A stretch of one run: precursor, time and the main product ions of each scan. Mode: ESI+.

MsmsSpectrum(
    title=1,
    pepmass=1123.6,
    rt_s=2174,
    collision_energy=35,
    data={994.6: 68, 1065.7: 999, 1066.7: 612, 1067.7: 163, 1105.7: 226, 1106.7: 156, 1107.7: 47}
)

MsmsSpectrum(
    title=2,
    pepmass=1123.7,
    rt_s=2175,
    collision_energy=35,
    data={994.6: 71, 1065.7: 999, 1066.6: 613, 1067.7: 209, 1105.7: 246, 1106.7: 156, 1107.8: 45}
)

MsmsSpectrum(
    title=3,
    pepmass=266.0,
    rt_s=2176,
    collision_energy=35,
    data={249.0: 999}
)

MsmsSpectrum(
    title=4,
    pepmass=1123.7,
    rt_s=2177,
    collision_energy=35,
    data={994.6: 76, 995.5: 44, 1065.6: 999, 1066.6: 562, 1067.7: 211, 1105.6: 225, 1106.7: 151, 1107.8: 42}
)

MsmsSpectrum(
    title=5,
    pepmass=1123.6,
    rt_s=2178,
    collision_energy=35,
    data={994.6: 67, 995.6: 43, 1065.7: 999, 1066.6: 602, 1067.6: 196, 1095.7: 50, 1105.7: 220, 1106.7: 160, 1107.7: 60}
)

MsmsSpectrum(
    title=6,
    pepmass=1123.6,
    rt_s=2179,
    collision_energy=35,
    data={994.6: 73, 995.6: 41, 1065.6: 999, 1066.6: 653, 1067.7: 185, 1105.7: 229, 1106.6: 161, 1107.8: 42}
)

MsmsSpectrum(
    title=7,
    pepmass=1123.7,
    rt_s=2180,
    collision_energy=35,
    data={994.5: 65, 1037.7: 47, 1065.7: 999, 1066.6: 619, 1067.7: 209, 1095.6: 44, 1105.7: 234, 1106.7: 139, 1107.7: 46}
)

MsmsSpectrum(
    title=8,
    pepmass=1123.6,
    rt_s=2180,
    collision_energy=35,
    data={994.6: 82, 1065.6: 999, 1066.7: 616, 1067.7: 155, 1105.6: 232, 1106.7: 142, 1107.7: 43}
)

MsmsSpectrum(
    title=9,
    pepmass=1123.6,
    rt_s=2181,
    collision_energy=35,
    data={994.6: 90, 1065.6: 999, 1066.6: 610, 1067.7: 195, 1105.7: 254, 1106.7: 172}
)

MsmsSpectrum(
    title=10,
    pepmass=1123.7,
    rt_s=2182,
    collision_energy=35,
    data={994.6: 71, 1037.7: 44, 1065.6: 999, 1066.7: 595, 1067.8: 181, 1105.7: 214, 1106.7: 140, 1107.8: 53}
)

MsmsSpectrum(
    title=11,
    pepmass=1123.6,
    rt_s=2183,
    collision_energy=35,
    data={994.5: 70, 995.6: 42, 1065.6: 999, 1066.6: 617, 1067.6: 194, 1095.6: 41, 1105.7: 206, 1106.7: 146, 1107.8: 52}
)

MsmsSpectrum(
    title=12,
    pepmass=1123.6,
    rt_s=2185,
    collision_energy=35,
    data={994.6: 75, 995.7: 40, 1037.7: 47, 1065.6: 999, 1066.6: 670, 1067.6: 174, 1105.7: 235, 1106.7: 153, 1107.8: 47}
)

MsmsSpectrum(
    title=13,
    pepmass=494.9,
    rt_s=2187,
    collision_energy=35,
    data={333.1: 999}
)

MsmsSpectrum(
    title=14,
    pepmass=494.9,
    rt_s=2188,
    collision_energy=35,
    data={333.2: 999}
)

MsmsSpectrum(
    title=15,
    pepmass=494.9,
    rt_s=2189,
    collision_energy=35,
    data={333.1: 999}
)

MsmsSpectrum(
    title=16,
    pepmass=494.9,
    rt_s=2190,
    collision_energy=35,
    data={333.1: 999}
)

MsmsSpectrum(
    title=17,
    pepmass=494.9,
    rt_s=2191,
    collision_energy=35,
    data={333.1: 999}
)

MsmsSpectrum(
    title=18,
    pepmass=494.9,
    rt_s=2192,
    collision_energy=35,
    data={333.0: 999}
)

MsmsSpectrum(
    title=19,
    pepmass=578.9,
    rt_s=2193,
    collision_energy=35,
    data={287.3: 65, 433.0: 999}
)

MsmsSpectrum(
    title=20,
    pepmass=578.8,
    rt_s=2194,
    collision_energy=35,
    data={287.1: 64, 433.0: 999}
)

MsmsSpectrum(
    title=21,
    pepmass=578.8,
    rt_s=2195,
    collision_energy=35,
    data={287.1: 70, 433.0: 999}
)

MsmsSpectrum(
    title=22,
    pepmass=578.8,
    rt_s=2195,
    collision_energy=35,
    data={287.2: 64, 433.0: 999}
)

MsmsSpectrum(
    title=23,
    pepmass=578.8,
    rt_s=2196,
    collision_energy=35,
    data={287.1: 65, 433.0: 999}
)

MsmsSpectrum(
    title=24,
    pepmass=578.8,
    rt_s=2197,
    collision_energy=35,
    data={287.1: 66, 433.1: 999}
)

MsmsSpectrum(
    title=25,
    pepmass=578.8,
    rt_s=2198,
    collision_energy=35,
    data={287.1: 71, 433.1: 999}
)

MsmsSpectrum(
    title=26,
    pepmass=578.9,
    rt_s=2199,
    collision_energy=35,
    data={287.1: 70, 433.0: 999}
)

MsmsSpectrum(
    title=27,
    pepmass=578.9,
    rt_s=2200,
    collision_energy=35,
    data={287.2: 71, 433.0: 999}
)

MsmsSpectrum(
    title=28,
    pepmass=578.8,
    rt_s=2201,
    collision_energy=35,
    data={287.1: 65, 433.0: 999}
)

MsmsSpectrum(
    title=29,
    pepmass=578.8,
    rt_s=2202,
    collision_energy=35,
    data={287.2: 73, 433.0: 999}
)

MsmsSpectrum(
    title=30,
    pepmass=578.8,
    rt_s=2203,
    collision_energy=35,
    data={287.1: 70, 433.0: 999}
)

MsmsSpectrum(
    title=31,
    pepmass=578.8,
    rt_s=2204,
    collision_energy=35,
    data={287.1: 65, 433.0: 999}
)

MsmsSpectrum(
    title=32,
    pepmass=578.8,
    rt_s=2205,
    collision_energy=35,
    data={287.2: 68, 433.0: 999}
)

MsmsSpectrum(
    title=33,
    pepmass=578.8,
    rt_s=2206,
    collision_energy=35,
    data={287.2: 72, 433.0: 999}
)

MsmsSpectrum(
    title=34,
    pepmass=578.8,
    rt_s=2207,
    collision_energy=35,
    data={287.1: 67, 433.0: 999}
)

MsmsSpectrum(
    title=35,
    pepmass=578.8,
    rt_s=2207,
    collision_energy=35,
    data={287.2: 70, 433.1: 999}
)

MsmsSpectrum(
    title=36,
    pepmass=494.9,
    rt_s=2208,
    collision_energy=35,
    data={333.1: 999}
)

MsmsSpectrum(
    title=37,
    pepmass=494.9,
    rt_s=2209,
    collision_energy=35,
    data={333.1: 999}
)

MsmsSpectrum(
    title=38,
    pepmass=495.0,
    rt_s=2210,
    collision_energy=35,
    data={333.0: 999}
)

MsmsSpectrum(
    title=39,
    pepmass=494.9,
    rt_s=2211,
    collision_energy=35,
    data={333.1: 999}
)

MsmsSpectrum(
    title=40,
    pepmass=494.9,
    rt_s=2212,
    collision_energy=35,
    data={333.1: 999}
)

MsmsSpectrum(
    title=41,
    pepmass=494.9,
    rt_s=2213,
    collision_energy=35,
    data={333.1: 999}
)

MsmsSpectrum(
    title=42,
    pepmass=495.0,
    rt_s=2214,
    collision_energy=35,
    data={333.1: 999}
)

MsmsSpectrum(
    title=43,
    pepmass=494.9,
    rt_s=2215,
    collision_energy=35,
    data={333.1: 999}
)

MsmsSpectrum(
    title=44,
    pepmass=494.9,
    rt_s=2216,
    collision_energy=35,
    data={333.1: 999}
)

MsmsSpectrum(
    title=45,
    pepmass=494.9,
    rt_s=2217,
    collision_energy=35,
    data={333.1: 999}
)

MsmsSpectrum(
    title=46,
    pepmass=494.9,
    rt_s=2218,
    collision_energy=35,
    data={333.1: 999}
)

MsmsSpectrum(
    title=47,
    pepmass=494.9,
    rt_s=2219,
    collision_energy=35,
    data={333.1: 999}
)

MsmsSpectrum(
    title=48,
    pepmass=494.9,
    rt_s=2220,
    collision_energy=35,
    data={333.1: 999}
)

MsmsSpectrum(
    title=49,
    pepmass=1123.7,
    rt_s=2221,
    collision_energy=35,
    data={994.6: 78, 995.6: 43, 1065.6: 999, 1066.6: 605, 1067.6: 180, 1105.7: 205, 1106.7: 168, 1107.7: 53}
)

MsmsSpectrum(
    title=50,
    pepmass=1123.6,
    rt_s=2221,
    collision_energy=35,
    data={994.5: 76, 995.6: 43, 1065.6: 999, 1066.6: 584, 1067.7: 194, 1095.6: 49, 1105.7: 242, 1106.7: 144, 1107.6: 42}
)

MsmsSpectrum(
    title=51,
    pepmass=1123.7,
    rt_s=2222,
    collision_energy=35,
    data={994.6: 65, 995.7: 44, 1037.7: 42, 1065.7: 999, 1066.6: 581, 1067.6: 193, 1105.7: 212, 1106.7: 165, 1107.8: 48}
)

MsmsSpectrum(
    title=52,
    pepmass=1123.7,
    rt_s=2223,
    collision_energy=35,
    data={994.6: 76, 995.6: 47, 1037.7: 42, 1065.6: 999, 1066.6: 645, 1067.7: 186, 1105.7: 252, 1106.6: 154, 1107.7: 55}
)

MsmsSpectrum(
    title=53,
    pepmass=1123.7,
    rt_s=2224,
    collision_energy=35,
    data={994.6: 66, 995.7: 49, 1065.7: 999, 1066.6: 558, 1067.7: 178, 1105.7: 210, 1106.6: 143, 1107.7: 48}
)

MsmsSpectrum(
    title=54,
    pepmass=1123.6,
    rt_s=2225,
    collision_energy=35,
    data={994.6: 75, 995.6: 51, 1065.6: 999, 1066.6: 639, 1067.7: 178, 1105.6: 244, 1106.6: 157, 1107.6: 44}
)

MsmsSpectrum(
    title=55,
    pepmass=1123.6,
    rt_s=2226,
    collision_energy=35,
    data={994.5: 74, 995.5: 44, 1065.6: 999, 1066.7: 615, 1067.6: 175, 1105.7: 247, 1106.7: 145, 1107.7: 60}
)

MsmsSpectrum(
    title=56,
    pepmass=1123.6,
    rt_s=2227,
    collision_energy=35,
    data={994.5: 83, 1065.6: 999, 1066.7: 650, 1067.7: 200, 1105.6: 229, 1106.7: 144, 1107.7: 60}
)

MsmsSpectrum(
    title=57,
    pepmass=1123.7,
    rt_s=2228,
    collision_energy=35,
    data={994.5: 63, 995.6: 43, 1065.6: 999, 1066.6: 618, 1067.7: 166, 1105.6: 218, 1106.6: 152, 1107.6: 62}
)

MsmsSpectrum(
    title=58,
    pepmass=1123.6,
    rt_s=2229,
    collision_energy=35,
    data={994.6: 82, 995.6: 45, 1065.7: 999, 1066.7: 617, 1067.7: 188, 1105.7: 250, 1106.7: 132, 1107.9: 45}
)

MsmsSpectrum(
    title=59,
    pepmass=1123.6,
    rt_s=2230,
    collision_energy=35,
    data={994.6: 67, 995.6: 54, 1037.6: 53, 1065.6: 999, 1066.6: 641, 1067.7: 215, 1105.6: 252, 1106.7: 176, 1107.8: 56}
)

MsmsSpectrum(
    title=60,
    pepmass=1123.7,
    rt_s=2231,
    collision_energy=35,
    data={994.5: 55, 995.7: 53, 1065.7: 999, 1066.7: 607, 1067.7: 177, 1105.6: 245, 1106.6: 163, 1107.6: 64}
)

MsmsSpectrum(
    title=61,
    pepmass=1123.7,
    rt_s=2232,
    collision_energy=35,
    data={994.6: 66, 995.7: 45, 1065.6: 999, 1066.6: 628, 1067.7: 174, 1105.6: 243, 1106.7: 149, 1107.8: 56}
)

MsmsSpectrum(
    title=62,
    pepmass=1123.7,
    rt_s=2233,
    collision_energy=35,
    data={994.6: 77, 995.6: 56, 1065.6: 999, 1066.6: 568, 1067.8: 210, 1105.7: 269, 1106.7: 148, 1107.8: 54}
)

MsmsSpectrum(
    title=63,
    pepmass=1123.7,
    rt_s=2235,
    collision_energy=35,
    data={994.6: 80, 1065.6: 999, 1066.6: 634, 1067.6: 217, 1095.5: 41, 1105.7: 203, 1106.7: 157, 1107.8: 48}
)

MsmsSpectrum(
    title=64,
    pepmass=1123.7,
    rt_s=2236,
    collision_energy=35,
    data={994.6: 94, 1065.7: 999, 1066.7: 646, 1067.6: 214, 1105.7: 253, 1106.7: 156, 1107.8: 49}
)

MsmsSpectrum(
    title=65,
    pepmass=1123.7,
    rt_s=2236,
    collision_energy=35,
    data={994.5: 61, 1065.6: 999, 1066.6: 555, 1067.6: 184, 1105.6: 222, 1106.7: 124, 1107.8: 55}
)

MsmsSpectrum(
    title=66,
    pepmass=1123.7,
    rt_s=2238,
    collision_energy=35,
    data={994.6: 75, 995.7: 50, 1065.6: 999, 1066.6: 606, 1067.6: 193, 1095.6: 42, 1105.7: 208, 1106.6: 161, 1107.8: 51}
)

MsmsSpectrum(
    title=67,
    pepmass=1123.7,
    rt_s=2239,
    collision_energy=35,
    data={994.6: 89, 1065.6: 999, 1066.7: 575, 1067.6: 203, 1105.7: 213, 1106.6: 155, 1107.8: 53}
)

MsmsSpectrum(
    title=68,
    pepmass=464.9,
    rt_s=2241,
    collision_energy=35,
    data={303.1: 999}
)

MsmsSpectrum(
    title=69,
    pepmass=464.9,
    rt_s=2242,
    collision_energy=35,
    data={303.1: 999}
)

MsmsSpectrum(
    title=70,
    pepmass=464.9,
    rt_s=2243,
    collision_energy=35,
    data={303.1: 999}
)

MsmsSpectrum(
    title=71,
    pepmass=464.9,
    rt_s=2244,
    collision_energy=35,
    data={303.1: 999}
)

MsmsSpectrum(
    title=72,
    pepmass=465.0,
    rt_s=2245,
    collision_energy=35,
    data={303.2: 999}
)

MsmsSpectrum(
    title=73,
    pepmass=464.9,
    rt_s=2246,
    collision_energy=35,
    data={303.1: 999}
)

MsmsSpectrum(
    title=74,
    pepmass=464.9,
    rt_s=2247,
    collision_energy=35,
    data={303.1: 999, 304.1: 47}
)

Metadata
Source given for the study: Lotus japonicus
MS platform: LTQ-FT (Thermo Fisher Scientific)
Sample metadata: ecotype: MG-20; tissue: flower; organism: Lotus japonicus
Title: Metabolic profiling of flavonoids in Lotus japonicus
